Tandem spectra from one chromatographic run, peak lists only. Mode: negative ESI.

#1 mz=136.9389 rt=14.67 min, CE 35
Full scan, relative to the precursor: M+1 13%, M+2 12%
m/z|relative abundance
136.9390|100.0

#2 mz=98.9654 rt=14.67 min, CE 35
m/z|relative abundance
81.9519|21.0
98.9629|100.0

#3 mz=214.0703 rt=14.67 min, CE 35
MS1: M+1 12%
m/z|relative abundance
63.9612|1.4
64.9690|2.4
65.9570|10.8
66.9648|20.5
92.0493|6.2
93.0332|0.7
136.0228|0.7
138.0384|4.7
142.9963|8.6
146.0965|8.6
148.1122|13.1
150.1189|1.5
158.0073|3.4
214.0701|100.0

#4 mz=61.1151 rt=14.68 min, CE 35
m/z|relative abundance
60.9918|100.0

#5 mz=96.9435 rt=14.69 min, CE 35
m/z|relative abundance
79.9561|100.0

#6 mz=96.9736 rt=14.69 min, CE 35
m/z|relative abundance
79.9561|100.0

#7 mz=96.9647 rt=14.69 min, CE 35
m/z|relative abundance
79.9561|100.0

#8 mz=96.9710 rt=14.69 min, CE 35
m/z|relative abundance
79.9561|100.0

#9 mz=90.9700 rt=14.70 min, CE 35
m/z|relative abundance
50.0024|8.1
59.9660|1.8
64.0180|2.5
74.9895|21.5
75.9611|2.1
77.8711|1.1
83.9008|1.2
90.9701|100.0

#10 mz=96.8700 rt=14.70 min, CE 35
m/z|relative abundance
79.9561|100.0

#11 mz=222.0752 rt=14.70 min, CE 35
m/z|relative abundance
75.9312|12.0
97.1137|12.8
100.8737|14.8
158.9234|14.6
195.0668|15.7
216.0256|100.0

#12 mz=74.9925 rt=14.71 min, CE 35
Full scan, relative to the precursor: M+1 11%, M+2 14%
m/z|relative abundance
59.9660|1.0
74.9925|100.0

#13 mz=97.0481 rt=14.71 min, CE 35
m/z|relative abundance
79.9561|100.0

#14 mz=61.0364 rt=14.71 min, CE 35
m/z|relative abundance
60.9919|100.0

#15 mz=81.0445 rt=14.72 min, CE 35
m/z|relative abundance
59.0753|1.1
64.0180|5.2
65.0133|17.1
78.9578|2.7
81.0445|100.0

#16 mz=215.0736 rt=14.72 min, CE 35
m/z|relative abundance
65.9570|11.3
66.9648|21.8
92.0494|2.6
93.0528|4.1
128.9851|0.8
138.0385|2.8
139.0419|2.1
142.9963|2.9
143.0050|0.7
143.9997|5.8
144.0081|4.7
147.0997|7.9
149.1155|14.4
158.0074|1.6
159.0108|2.1
171.0191|0.9
172.0030|0.7
215.0735|100.0

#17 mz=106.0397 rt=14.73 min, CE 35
m/z|relative abundance
64.0180|11.4
65.0133|15.4
106.0398|100.0

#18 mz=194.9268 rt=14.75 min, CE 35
m/z|relative abundance
96.9588|100.0

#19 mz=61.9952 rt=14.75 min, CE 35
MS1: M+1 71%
m/z|relative abundance
61.9871|100.0
61.9952|30.1

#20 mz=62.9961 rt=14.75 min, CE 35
m/z|relative abundance
62.9961|100.0

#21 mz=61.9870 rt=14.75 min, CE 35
m/z|relative abundance
61.9871|100.0
61.9952|28.3

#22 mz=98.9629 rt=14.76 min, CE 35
m/z|relative abundance
81.9519|21.4
98.9628|100.0

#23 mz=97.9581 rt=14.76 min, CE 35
m/z|relative abundance
80.9555|3.7
81.9518|1.2
97.9582|100.0

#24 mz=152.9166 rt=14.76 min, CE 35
m/z|relative abundance
152.9166|100.0

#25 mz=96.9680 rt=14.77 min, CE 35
m/z|relative abundance
79.9561|100.0

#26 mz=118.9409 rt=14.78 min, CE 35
m/z|relative abundance
95.9510|29.6
118.9408|100.0

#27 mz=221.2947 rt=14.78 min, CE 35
m/z|relative abundance
53.0055|4.6
79.1144|5.1
96.9589|6.4
98.9546|19.9
138.9364|100.0
140.9324|77.1
140.9409|12.6
199.1198|6.1
219.0924|24.1

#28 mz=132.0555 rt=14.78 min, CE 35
m/z|relative abundance
59.0147|3.6
64.0181|7.7
65.0133|13.7
67.0289|69.3
74.9895|3.7
81.0445|20.6
90.0167|5.9
90.0337|4.6
91.0289|100.0
105.0446|27.4
132.0557|95.6

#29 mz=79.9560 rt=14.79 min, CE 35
m/z|relative abundance
79.9561|100.0

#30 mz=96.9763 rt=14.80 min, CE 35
m/z|relative abundance
79.9561|100.0

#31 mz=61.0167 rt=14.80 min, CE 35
m/z|relative abundance
60.9919|100.0

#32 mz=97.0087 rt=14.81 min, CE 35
m/z|relative abundance
79.9561|100.0

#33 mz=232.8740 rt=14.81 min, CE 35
m/z|relative abundance
96.9588|30.1
152.9166|100.0
170.9273|9.9
232.8740|50.6

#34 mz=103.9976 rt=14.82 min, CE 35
m/z|relative abundance
60.0079|100.0
79.0948|7.6
82.0077|6.2
88.9950|6.7
92.9248|8.0

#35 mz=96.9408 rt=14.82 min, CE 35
m/z|relative abundance
79.9562|100.0

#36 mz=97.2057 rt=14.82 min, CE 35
m/z|relative abundance
79.9561|100.0

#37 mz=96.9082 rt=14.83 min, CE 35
m/z|relative abundance
79.9561|100.0

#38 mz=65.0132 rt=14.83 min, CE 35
m/z|relative abundance
64.0054|2.3
64.9690|1.3
65.0132|100.0

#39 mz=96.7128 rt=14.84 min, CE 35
m/z|relative abundance
79.9561|100.0

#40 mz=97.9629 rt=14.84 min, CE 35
m/z|relative abundance
80.9555|22.1
80.9603|3.7
81.9519|9.2
97.9629|100.0

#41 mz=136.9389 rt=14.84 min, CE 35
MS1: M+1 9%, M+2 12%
m/z|relative abundance
136.9390|100.0

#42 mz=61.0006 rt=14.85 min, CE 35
m/z|relative abundance
60.9919|100.0

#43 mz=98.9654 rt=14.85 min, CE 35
m/z|relative abundance
81.9519|22.0
98.9628|100.0

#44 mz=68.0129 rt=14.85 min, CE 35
m/z|relative abundance
50.0024|33.1
65.9973|2.8
68.0129|100.0

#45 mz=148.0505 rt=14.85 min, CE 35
m/z|relative abundance
74.9925|81.2
92.0492|30.2
103.9933|10.9
106.0399|38.5
146.0967|31.8
148.0507|100.0

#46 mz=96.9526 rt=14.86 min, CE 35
m/z|relative abundance
79.9561|100.0

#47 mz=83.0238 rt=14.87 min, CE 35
m/z|relative abundance
65.0133|1.5
66.9170|0.6
83.0238|100.0

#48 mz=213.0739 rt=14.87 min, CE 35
m/z|relative abundance
63.9612|9.6
64.9690|20.8
65.9684|1.6
66.9648|0.6
92.0493|2.9
93.0527|3.3
136.0427|2.5
137.0462|1.7
141.0005|4.1
142.0041|4.6
146.0964|0.8
147.0999|7.3
148.1121|1.4
149.1155|11.9
156.0115|1.3
157.0153|1.9
213.0779|100.0

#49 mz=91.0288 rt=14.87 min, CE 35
m/z|relative abundance
50.0024|28.0
59.9661|5.1
64.0181|4.9
72.0295|3.0
74.9895|57.1
75.9610|4.6
76.9418|3.2
81.8859|3.0
91.0289|100.0

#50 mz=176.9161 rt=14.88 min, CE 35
m/z|relative abundance
96.9588|100.0
136.9390|15.0
176.9163|4.0

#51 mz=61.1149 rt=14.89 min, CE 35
m/z|relative abundance
60.9919|100.0

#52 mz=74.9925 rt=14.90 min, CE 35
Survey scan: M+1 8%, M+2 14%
m/z|relative abundance
59.9661|0.6
74.9925|100.0

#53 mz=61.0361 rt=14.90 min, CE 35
m/z|relative abundance
60.9919|100.0

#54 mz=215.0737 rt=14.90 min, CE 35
m/z|relative abundance
65.9570|11.3
66.9648|22.6
92.0493|3.2
93.0527|3.8
128.9850|1.1
138.0385|2.8
139.0418|2.0
142.9963|3.5
143.9998|5.2
144.0079|4.6
147.0998|7.8
148.9607|0.9
149.1155|13.7
158.0073|1.2
159.0106|2.6
171.0193|0.9
172.0033|0.8
215.0736|100.0

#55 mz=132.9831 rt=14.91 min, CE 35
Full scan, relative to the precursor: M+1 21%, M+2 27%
m/z|relative abundance
61.0848|0.8
65.0132|4.0
67.0289|0.9
71.0126|2.0
74.9898|2.0
74.9925|9.4
78.9468|0.9
82.0398|1.4
91.0289|3.7
93.0001|13.6
100.9581|0.9
106.0399|3.7
113.8437|0.9
115.0025|2.6
124.0655|1.0
132.9833|100.0

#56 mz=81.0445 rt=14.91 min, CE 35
m/z|relative abundance
64.0181|4.8
65.0133|18.8
78.9578|1.8
81.0446|100.0

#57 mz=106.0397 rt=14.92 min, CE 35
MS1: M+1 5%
m/z|relative abundance
59.9953|0.9
64.0180|11.8
65.0133|15.0
79.0289|0.7
106.0398|100.0

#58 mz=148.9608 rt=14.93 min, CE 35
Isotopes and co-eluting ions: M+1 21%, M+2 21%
m/z|relative abundance
74.9925|63.2
106.0398|4.4
148.9608|100.0

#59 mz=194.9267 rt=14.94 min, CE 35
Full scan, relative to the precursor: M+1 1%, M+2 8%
m/z|relative abundance
96.9589|100.0
136.9390|4.7
194.9301|5.3

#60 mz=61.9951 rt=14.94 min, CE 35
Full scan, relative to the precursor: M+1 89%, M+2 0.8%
m/z|relative abundance
61.9871|100.0
61.9952|24.9

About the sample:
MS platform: Q Exactive
Study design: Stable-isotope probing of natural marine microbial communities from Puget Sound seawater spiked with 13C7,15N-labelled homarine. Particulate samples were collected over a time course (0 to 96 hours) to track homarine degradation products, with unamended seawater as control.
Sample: treatment: 13C7,15N-labelled homarine; material: marine particulate matter on filter; method: HILIC negative mode DDA; setting: Puget Sound seawater, 8 m depth, summer; latitude and longitude as deposited: 48.15 N, 123.01 W; dose: 90 nM; time: 0 hours
Title: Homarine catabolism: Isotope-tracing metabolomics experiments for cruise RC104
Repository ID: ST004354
